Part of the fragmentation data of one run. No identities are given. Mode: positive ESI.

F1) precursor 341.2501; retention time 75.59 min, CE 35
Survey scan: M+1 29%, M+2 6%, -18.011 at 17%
peak_mz;rel_int %
247.2649;5
323.2683;100

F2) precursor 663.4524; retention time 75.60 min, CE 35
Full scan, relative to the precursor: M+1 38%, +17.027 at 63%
peak_mz;rel_int %
495.3522;4
551.3864;58
607.3470;100
645.6346;5

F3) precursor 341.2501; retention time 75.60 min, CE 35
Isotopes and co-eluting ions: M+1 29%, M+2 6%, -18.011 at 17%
peak_mz;rel_int %
247.1907;5
248.2348;4
323.2735;62
324.3312;100

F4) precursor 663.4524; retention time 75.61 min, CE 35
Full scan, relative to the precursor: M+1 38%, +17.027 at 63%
peak_mz;rel_int %
496.4572;4
551.2901;32
552.3022;48
607.3354;67
608.4507;100
646.1783;10

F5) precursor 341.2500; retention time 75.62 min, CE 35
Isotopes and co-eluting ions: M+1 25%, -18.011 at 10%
peak_mz;rel_int %
121.0107;4
135.1080;5
247.2400;5
323.2819;100

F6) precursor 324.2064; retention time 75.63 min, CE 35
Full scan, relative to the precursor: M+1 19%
peak_mz;rel_int %
268.1606;100

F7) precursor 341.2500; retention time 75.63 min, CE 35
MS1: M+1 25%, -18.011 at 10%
peak_mz;rel_int %
109.1311;6
247.2263;6
307.3712;16
324.8143;100

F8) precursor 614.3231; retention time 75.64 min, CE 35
peak_mz;rel_int %
221.2338;10
222.0473;7
251.2234;16
263.2133;23
332.2917;7
336.0690;7
396.2416;11
399.3770;16
401.3776;7
407.4486;28
417.0166;22
449.3964;9
479.3534;12
482.6685;10
513.7103;8
521.5152;14
529.3638;7
538.4822;9
542.4658;11
555.5948;19
556.9594;19
558.5645;11
560.2362;7
567.6429;19
568.3986;15
569.5842;11
570.5482;17
578.6857;26
585.3056;7
590.4161;17
591.1101;9
595.3035;66
596.3649;100
596.9807;8
603.5515;12
606.1862;9

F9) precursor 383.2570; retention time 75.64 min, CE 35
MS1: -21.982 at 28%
peak_mz;rel_int %
327.0472;14
341.8381;9
359.6984;5
364.3185;9
365.3557;100

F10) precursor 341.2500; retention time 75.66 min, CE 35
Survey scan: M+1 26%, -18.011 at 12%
peak_mz;rel_int %
135.0058;6
247.3112;6
323.2158;100

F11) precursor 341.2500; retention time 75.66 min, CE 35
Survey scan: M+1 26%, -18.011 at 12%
peak_mz;rel_int %
325.2377;100

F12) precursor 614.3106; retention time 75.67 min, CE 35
peak_mz;rel_int %
337.3494;8
341.3186;9
351.1931;8
367.4476;14
373.0964;12
401.2163;18
407.3440;12
426.4088;17
437.3618;8
441.3211;6
452.8305;8
471.4907;11
495.2970;23
496.6693;17
507.6995;10
510.5327;15
511.2036;14
527.2748;21
551.6116;7
554.4940;10
555.4091;11
558.7374;9
560.5515;24
568.1879;28
570.3188;10
572.6843;11
576.9609;17
577.9539;38
578.8745;14
581.7228;11
585.1368;18
585.7612;10
595.7066;80
596.7497;100
604.6503;11
605.4256;19

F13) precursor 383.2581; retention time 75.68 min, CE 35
peak_mz;rel_int %
263.3044;4
320.1266;4
327.1537;9
341.7634;12
365.2009;100
374.3326;5

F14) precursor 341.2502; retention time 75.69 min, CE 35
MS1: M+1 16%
peak_mz;rel_int %
325.2897;100

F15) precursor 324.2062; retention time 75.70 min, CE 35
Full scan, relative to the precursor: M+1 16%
peak_mz;rel_int %
268.1653;100

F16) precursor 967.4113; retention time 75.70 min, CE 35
peak_mz;rel_int %
429.2038;27
619.3704;29
620.5273;49
652.3419;33
659.5068;24
696.9125;9
700.4077;69
709.5718;79
790.9183;46
796.8436;21
806.0518;20
841.4264;16
885.4297;14
895.6621;100
907.9932;42
910.7377;53
924.0867;55
931.1639;11
937.7450;31
945.2492;34
949.1961;21
949.8525;75
959.0081;48

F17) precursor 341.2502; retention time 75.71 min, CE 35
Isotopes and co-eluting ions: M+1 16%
peak_mz;rel_int %
135.0929;4
301.1689;5
323.2713;78
324.3188;100

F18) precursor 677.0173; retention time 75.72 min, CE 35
peak_mz;rel_int %
315.3893;7
342.0013;8
368.8558;10
388.2451;7
399.3793;17
411.4319;9
429.0104;13
443.2007;18
458.3167;16
460.3691;9
463.0364;10
465.5388;8
489.5425;9
517.5919;5
542.4420;16
555.6923;17
579.5324;7
595.1921;5
605.2790;4
607.0193;9
614.5130;6
615.7189;14
622.6939;10
630.9493;13
631.5840;9
632.3268;24
633.3780;7
640.4699;24
641.4550;10
647.3640;10
653.7737;5
656.3094;7
658.0358;45
659.2205;100
660.0010;21
667.0321;10

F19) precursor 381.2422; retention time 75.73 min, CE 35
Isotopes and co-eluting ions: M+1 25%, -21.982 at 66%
peak_mz;rel_int %
363.2143;100

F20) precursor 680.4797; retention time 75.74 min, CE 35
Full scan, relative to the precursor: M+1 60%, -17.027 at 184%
peak_mz;rel_int %
277.1803;7
312.0658;5
439.2768;13
461.4708;9
530.0460;6
546.9780;4
613.2190;12
622.3127;4
633.9238;6
635.2549;7
637.2452;11
638.9435;13
644.7499;8
649.4772;15
650.3004;6
652.2598;20
655.5819;5
656.8657;5
662.3636;100
663.2061;7
663.8322;5

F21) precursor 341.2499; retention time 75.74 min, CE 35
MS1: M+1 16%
peak_mz;rel_int %
121.0425;4
247.2948;4
323.3035;62
324.3640;100

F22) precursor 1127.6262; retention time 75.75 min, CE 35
peak_mz;rel_int %
552.1304;12
915.4490;30
1081.2999;53
1090.7111;11
1097.4968;100
1098.3914;22
1109.5432;18
1112.4144;45

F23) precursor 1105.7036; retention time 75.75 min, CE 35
peak_mz;rel_int %
1026.1464;85
1054.2937;100
1087.2959;31

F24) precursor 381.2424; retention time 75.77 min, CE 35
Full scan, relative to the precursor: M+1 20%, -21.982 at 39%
peak_mz;rel_int %
335.1396;6
362.2511;5
363.2884;100

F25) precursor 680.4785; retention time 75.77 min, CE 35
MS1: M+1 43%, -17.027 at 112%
peak_mz;rel_int %
323.6805;6
340.3944;10
356.3311;5
393.7292;12
410.0418;9
412.2333;7
450.4088;17
477.3515;9
517.7916;5
539.0269;5
541.0547;4
545.2356;5
548.6793;6
554.2724;9
563.5512;7
564.7003;22
593.5527;11
597.3340;8
607.6624;13
609.9919;18
618.9181;8
620.5622;26
621.1851;12
625.2859;24
626.8096;12
634.2784;10
639.1396;29
639.9078;8
644.6020;7
653.3227;6
657.0076;15
662.1511;100
663.7479;22
664.8687;8
671.3657;4
672.4388;7

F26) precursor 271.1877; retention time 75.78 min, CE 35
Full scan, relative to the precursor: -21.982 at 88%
peak_mz;rel_int %
94.9241;5
128.9403;8
143.0453;4
146.9781;4
157.1315;6
173.1715;4
193.2139;8
229.2871;8
230.0806;7
235.2238;8
253.2106;100

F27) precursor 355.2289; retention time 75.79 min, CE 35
peak_mz;rel_int %
267.2012;7
313.2968;15
313.9580;26
331.8125;6
337.2725;100

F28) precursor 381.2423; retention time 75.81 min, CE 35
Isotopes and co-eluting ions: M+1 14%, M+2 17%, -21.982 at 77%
peak_mz;rel_int %
363.2398;100

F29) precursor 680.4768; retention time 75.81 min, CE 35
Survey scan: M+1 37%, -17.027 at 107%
peak_mz;rel_int %
249.1526;4
251.8849;11
281.1983;10
321.3652;22
324.3889;10
325.3487;8
373.3076;6
387.1064;8
411.4814;5
446.2988;11
464.1591;5
482.4380;11
505.5620;7
561.6619;13
568.5206;11
580.2221;8
588.1446;9
598.2009;9
621.7121;10
631.2097;5
634.1577;9
635.5818;10
636.3400;5
637.4069;16
639.8881;10
644.2032;10
650.8566;9
652.5699;9
657.3035;23
658.3304;9
661.7942;95
662.5342;100
663.5696;21
664.2742;25
671.0075;11
671.6280;14

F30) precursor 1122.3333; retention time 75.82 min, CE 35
peak_mz;rel_int %
568.0638;4
666.0167;5
685.9067;5
765.9448;4
766.9579;7
778.0748;12
779.2389;6
790.2066;17
799.8199;5
859.3787;5
869.9343;4
877.9949;24
879.4932;19
890.0807;40
890.9380;22
910.1599;7
970.0591;4
990.2485;100
991.2585;30
992.1246;5

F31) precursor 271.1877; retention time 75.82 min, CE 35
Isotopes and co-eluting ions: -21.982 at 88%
peak_mz;rel_int %
143.0374;15
147.0744;7
157.0586;9
211.1695;4
229.2408;7
253.1172;100

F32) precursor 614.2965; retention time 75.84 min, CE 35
peak_mz;rel_int %
239.1994;19
301.1398;33
317.3632;17
324.6790;18
339.2428;22
388.8005;10
412.6887;14
415.4042;38
441.0798;19
443.0579;16
449.1720;23
453.7971;18
471.5699;20
486.0009;19
500.4771;12
510.8050;24
527.9329;34
528.6246;10
538.0408;17
539.3770;14
540.9936;28
543.2250;14
549.7158;14
553.2585;19
565.4678;12
567.5566;35
568.4501;29
577.5345;41
579.2769;28
581.4753;36
582.0760;28
589.5655;20
595.6339;100
596.4413;72
605.1796;17
605.7888;18

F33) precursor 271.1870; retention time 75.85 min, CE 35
peak_mz;rel_int %
143.0644;6
147.0673;4
155.0256;5
157.1204;12
193.1908;6
211.1043;4
229.0719;6
229.9067;8
235.1176;6
243.1049;5
253.1159;100

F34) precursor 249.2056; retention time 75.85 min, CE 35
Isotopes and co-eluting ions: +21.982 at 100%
peak_mz;rel_int %
100.9408;7
114.9094;23
116.9920;5
172.9850;100
175.0014;7
193.1213;5
207.9610;9
225.8981;4
231.0153;14

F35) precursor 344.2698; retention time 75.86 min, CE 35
peak_mz;rel_int %
308.3588;4
325.2914;36
326.3199;100

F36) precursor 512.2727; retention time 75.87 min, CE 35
peak_mz;rel_int %
180.0607;6
193.0643;9
226.9363;4
241.1751;5
252.1424;4
310.3323;6
328.8157;5
339.3207;5
345.0377;9
363.1845;8
368.9281;8
379.2156;30
385.8805;11
389.3681;14
394.3358;4
414.4373;32
417.4613;7
423.3162;7
451.5178;29
452.4593;5
458.5065;6
463.7496;5
465.7965;13
468.1080;5
468.8885;8
470.1893;6
476.2444;21
477.6737;5
478.4437;9
483.8055;10
489.5312;5
491.6759;12
494.1169;100
495.2324;44
497.0832;9
502.9367;34

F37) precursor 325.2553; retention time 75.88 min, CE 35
peak_mz;rel_int %
247.1918;7
268.1118;33
269.1863;100
307.2990;30

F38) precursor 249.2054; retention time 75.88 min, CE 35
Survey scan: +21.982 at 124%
peak_mz;rel_int %
95.0114;4
101.0412;4
114.9144;28
117.0355;14
172.9259;100
175.0665;10
192.9460;8
208.0155;12
231.0333;14

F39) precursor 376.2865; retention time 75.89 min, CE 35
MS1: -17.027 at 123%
peak_mz;rel_int %
277.2101;10
289.1956;7
327.2175;12
330.1818;4
332.0576;5
334.9348;20
336.2982;10
341.2944;46
346.3762;4
348.3149;8
355.2800;7
358.2234;100
359.1232;62
366.8582;8

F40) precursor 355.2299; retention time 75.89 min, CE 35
peak_mz;rel_int %
225.0647;4
261.0996;4
267.1161;4
313.3097;7
313.9843;36
326.3980;11
327.3212;4
331.0848;6
331.8506;5
336.3947;16
337.2500;100

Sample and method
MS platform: LTQ-FT (Thermo Fisher Scientific)
Sample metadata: blank or medium control
Data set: LC-MS analysis of parsley
